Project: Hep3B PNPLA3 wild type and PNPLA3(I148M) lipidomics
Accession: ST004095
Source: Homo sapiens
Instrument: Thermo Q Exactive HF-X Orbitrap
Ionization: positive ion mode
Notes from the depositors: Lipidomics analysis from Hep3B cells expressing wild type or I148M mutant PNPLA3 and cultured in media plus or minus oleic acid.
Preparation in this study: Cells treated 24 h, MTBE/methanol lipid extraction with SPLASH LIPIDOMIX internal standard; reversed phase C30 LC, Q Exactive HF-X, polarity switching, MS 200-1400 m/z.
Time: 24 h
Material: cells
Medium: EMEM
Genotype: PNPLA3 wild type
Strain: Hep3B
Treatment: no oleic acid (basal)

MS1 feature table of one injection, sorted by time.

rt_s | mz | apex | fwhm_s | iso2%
790 | 679.470 | 9.4e5 | 6 | -
790 | 1283.820 | 8.4e5 | 6 | -
790 | 800.543 | 5.4e5 | 5 | -
791 | 684.556 | 6.1e6 | 8 | 14
791 | 832.583 | 4.4e6 | 22 | -
791 | 760.503 | 2.2e6 | 17 | -
791 | 313.273 | 1.6e6 | 12 | -
791 | 550.629 | 1.5e6 | 14 | -
791 | 1450.091 | 6.2e5 | 5 | -
792 | 812.543 | 1.9e6 | 19 | -
792 | 751.594 | 1.5e6 | 11 | -
792 | 804.620 | 1.2e6 | 14 | -
792 | 829.578 | 1.1e6 | 10 | -
792 | 732.589 | 8.2e5 | 15 | -
792 | 1544.150 | 6.6e5 | 4 | -
792 | 730.536 | 6.5e5 | 43 | -
792 | 838.558 | 5.6e5 | 9 | -
793 | 707.541 | 1.7e6 | 40 | -
793 | 787.672 | 1.5e6 | 17 | -
793 | 1548.184 | 1.4e6 | 14 | -
793 | 1001.905 | 9.3e5 | 28 | -
793 | 786.185 | 8.6e5 | 3 | -
793 | 787.494 | 6.8e5 | 8 | -
793 | 776.571 | 6.1e5 | 4 | -
793 | 786.515 | 3.5e6 | 19 | -
793 | 798.092 | 7.2e5 | 14 | -
794 | 786.532 | 2.7e6 | 20 | -
794 | 214.466 | 1.5e6 | 15 | -
794 | 825.560 | 1.5e6 | 19 | -
794 | 1574.201 | 1.4e6 | 15 | -
794 | 716.552 | 6.3e5 | 10 | -
794 | 551.632 | 5.9e5 | 10 | -
794 | 740.520 | 5.7e5 | 10 | -
794 | 738.651 | 5.6e5 | 11 | -
795 | 786.686 | 3.6e6 | 19 | -
795 | 781.182 | 9.9e5 | 26 | -
795 | 1519.149 | 8.5e5 | 10 | -
795 | 786.466 | 8.1e5 | 12 | -
795 | 786.758 | 7.8e5 | 10 | -
795 | 1515.116 | 7.3e5 | 8 | -
795 | 750.528 | 6.1e5 | 7 | -
796 | 809.651 | 4.5e6 | 16 | -
796 | 1504.131 | 2.8e6 | 10 | 45
796 | 753.550 | 1.4e6 | 7 | -
796 | 1352.879 | 1.1e6 | 5 | -
796 | 1552.132 | 1.1e6 | 14 | -
796 | 813.549 | 8.7e5 | 42 | -
796 | 836.544 | 6.3e5 | 39 | -
796 | 811.650 | 5.6e5 | 20 | -
796 | 452.394 | 5.6e5 | 8 | -
797 | 1531.150 | 4.5e6 | 8 | 30
797 | 1488.100 | 3.5e6 | 7 | 52
797 | 790.612 | 1.8e6 | 13 | -
797 | 786.710 | 1.4e6 | 11 | -
797 | 214.462 | 1.3e6 | 24 | -
797 | 551.503 | 1.1e6 | 8 | -
797 | 882.606 | 1.1e6 | 5 | -
797 | 1335.853 | 1.0e6 | 7 | -
797 | 672.525 | 1.0e6 | 286 | -
797 | 788.521 | 1.0e6 | 10 | -
797 | 1492.129 | 9.2e5 | 3 | -
797 | 1534.095 | 8.0e5 | 6 | -
797 | 1558.169 | 7.2e5 | 9 | -
797 | 782.505 | 7.1e5 | 8 | -
798 | 766.536 | 5.3e6 | 10 | -
798 | 870.552 | 7.1e5 | 16 | -
798 | 786.735 | 6.8e5 | 8 | -
798 | 1541.137 | 6.8e5 | 5 | -
798 | 591.535 | 6.0e5 | 9 | -
799 | 1148.766 | 2.6e6 | 7 | -
799 | 282.279 | 1.1e6 | 10 | -
799 | 874.632 | 9.3e5 | 10 | -
799 | 752.559 | 9.1e5 | 8 | -
799 | 841.579 | 8.4e5 | 14 | -
799 | 786.783 | 5.4e5 | 5 | -
800 | 816.575 | 3.7e6 | 34 | -
800 | 824.557 | 3.4e6 | 21 | -
800 | 786.667 | 3.0e6 | 19 | -
800 | 810.651 | 1.8e6 | 11 | -
800 | 566.550 | 1.3e6 | 7 | -
800 | 805.577 | 9.7e5 | 12 | -
800 | 1527.119 | 5.5e5 | 6 | -
800 | 302.792 | 5.3e5 | 33 | -
800 | 1563.151 | 5.7e5 | 9 | -
801 | 830.637 | 1.9e6 | 19 | 21
801 | 826.558 | 8.6e5 | 19 | -
801 | 802.576 | 7.6e5 | 13 | -
802 | 771.635 | 2.0e6 | 11 | -
802 | 782.604 | 6.1e5 | 15 | -
802 | 1580.162 | 5.6e5 | 6 | -
803 | 818.606 | 4.6e6 | 15 | -
803 | 891.595 | 4.1e6 | 7 | 22
803 | 913.578 | 1.6e6 | 7 | -
805 | 1279.825 | 2.6e6 | 6 | -
806 | 798.542 | 1.9e6 | 16 | -
806 | 829.679 | 1.1e6 | 10 | -
806 | 615.534 | 6.1e5 | 7 | -
807 | 1106.755 | 1.2e6 | 7 | -
807 | 527.435 | 6.9e5 | 19 | -
807 | 944.558 | 5.7e5 | 10 | -
808 | 1323.044 | 9.3e5 | 6 | -
808 | 1338.061 | 7.1e5 | 8 | -
809 | 745.621 | 5.6e6 | 15 | 12
809 | 1103.940 | 4.6e6 | 5 | 29
809 | 825.619 | 2.0e6 | 27 | -
809 | 1349.059 | 1.5e6 | 11 | 40
809 | 691.527 | 7.5e5 | 5 | -
809 | 1119.912 | 6.4e5 | 5 | -
810 | 806.569 | 5.2e6 | 9 | -
810 | 558.509 | 4.2e6 | 6 | -
810 | 579.438 | 2.8e6 | 6 | -
810 | 523.472 | 2.4e6 | 6 | -
810 | 848.616 | 1.9e6 | 14 | -
810 | 1309.836 | 1.6e6 | 6 | -
810 | 1337.056 | 9.3e5 | 7 | -
810 | 793.091 | 7.8e5 | 15 | -
810 | 1326.862 | 7.6e5 | 6 | -
811 | 1129.955 | 4.5e6 | 6 | 32
811 | 285.242 | 2.9e6 | 8 | -
811 | 986.714 | 1.3e6 | 6 | 35
811 | 1561.199 | 6.5e5 | 16 | -
811 | 876.646 | 5.5e5 | 11 | -
812 | 666.601 | 7.5e5 | 72 | -
812 | 1534.176 | 6.3e5 | 25 | -
812 | 906.632 | 5.1e5 | 6 | -
813 | 657.592 | 1.1e6 | 22 | -
813 | 1375.075 | 8.7e5 | 19 | -
813 | 1097.767 | 6.0e5 | 5 | -
814 | 862.631 | 6.3e6 | 16 | -
814 | 605.454 | 4.0e6 | 12 | -
814 | 585.528 | 3.7e6 | 11 | -
814 | 706.538 | 3.3e6 | 51 | -
814 | 781.555 | 7.6e5 | 28 | -
815 | 1080.741 | 2.3e6 | 7 | 24
815 | 846.600 | 1.1e6 | 10 | -
815 | 782.608 | 5.3e5 | 13 | -
815 | 864.572 | 5.1e5 | 12 | -
816 | 1155.971 | 4.5e6 | 7 | 32
816 | 1205.986 | 1.9e6 | 7 | -
816 | 774.667 | 1.0e6 | 20 | -
816 | 538.539 | 9.2e5 | 12 | -
816 | 287.237 | 6.0e5 | 5 | -
817 | 655.469 | 3.8e6 | 7 | 23
817 | 549.487 | 3.5e6 | 10 | -
817 | 617.513 | 2.0e6 | 5 | -
817 | 1232.002 | 1.7e6 | 7 | 51
817 | 1253.809 | 7.7e5 | 6 | -
817 | 859.602 | 6.7e5 | 22 | -
817 | 1560.194 | 6.1e5 | 21 | -
817 | 1151.016 | 5.7e5 | 4 | -
817 | 917.611 | 5.6e5 | 5 | -
818 | 313.273 | 6.0e6 | 7 | -
818 | 797.653 | 5.6e6 | 13 | 15
818 | 311.258 | 5.2e6 | 9 | -
818 | 1181.987 | 4.5e6 | 8 | 29
818 | 681.485 | 3.7e6 | 11 | 18
818 | 663.453 | 2.5e6 | 64 | -
818 | 657.586 | 1.6e6 | 7 | -
818 | 841.641 | 1.4e6 | 21 | -
818 | 361.273 | 1.1e6 | 7 | -
818 | 617.550 | 1.1e6 | 8 | -
818 | 593.513 | 7.9e5 | 7 | -
818 | 1068.686 | 7.7e5 | 7 | -
818 | 740.556 | 7.0e5 | 17 | -
818 | 723.511 | 6.1e5 | 51 | -
818 | 339.289 | 5.1e6 | 10 | -
818 | 815.625 | 4.5e6 | 19 | -
818 | 702.542 | 4.4e6 | 13 | -
818 | 524.540 | 3.7e6 | 7 | -
818 | 575.503 | 3.1e6 | 7 | -
818 | 643.529 | 2.3e6 | 8 | -
818 | 817.579 | 1.9e6 | 35 | -
818 | 934.637 | 1.6e6 | 6 | -
818 | 780.552 | 1.2e6 | 46 | -
818 | 1363.074 | 1.0e6 | 17 | -
818 | 713.656 | 5.9e5 | 64 | -
819 | 653.550 | 1.2e6 | 7 | -
819 | 1564.131 | 1.1e6 | 5 | 89
819 | 780.942 | 1.0e6 | 17 | -
819 | 768.336 | 9.0e5 | 21 | -
819 | 1401.088 | 8.7e5 | 15 | -
819 | 819.430 | 8.0e5 | 18 | -
819 | 805.886 | 7.9e5 | 17 | -
819 | 1583.181 | 7.6e5 | 10 | -
819 | 703.655 | 6.3e5 | 67 | -
819 | 1569.161 | 5.7e5 | 9 | -
819 | 781.955 | 5.6e5 | 13 | -
819 | 794.036 | 5.1e5 | 15 | -
820 | 631.470 | 4.9e6 | 8 | 13
820 | 1208.002 | 3.2e6 | 7 | 41
820 | 1258.017 | 1.5e6 | 6 | -
820 | 680.480 | 1.3e6 | 68 | -
820 | 584.473 | 1.3e6 | 64 | -
820 | 1389.090 | 1.2e6 | 11 | 56
820 | 1528.133 | 7.9e5 | 6 | -
821 | 629.550 | 6.5e6 | 7 | -
821 | 754.535 | 1.9e6 | 13 | -
821 | 1540.131 | 1.6e6 | 6 | 56
821 | 1503.121 | 1.4e6 | 6 | -
821 | 1364.078 | 1.1e6 | 16 | -
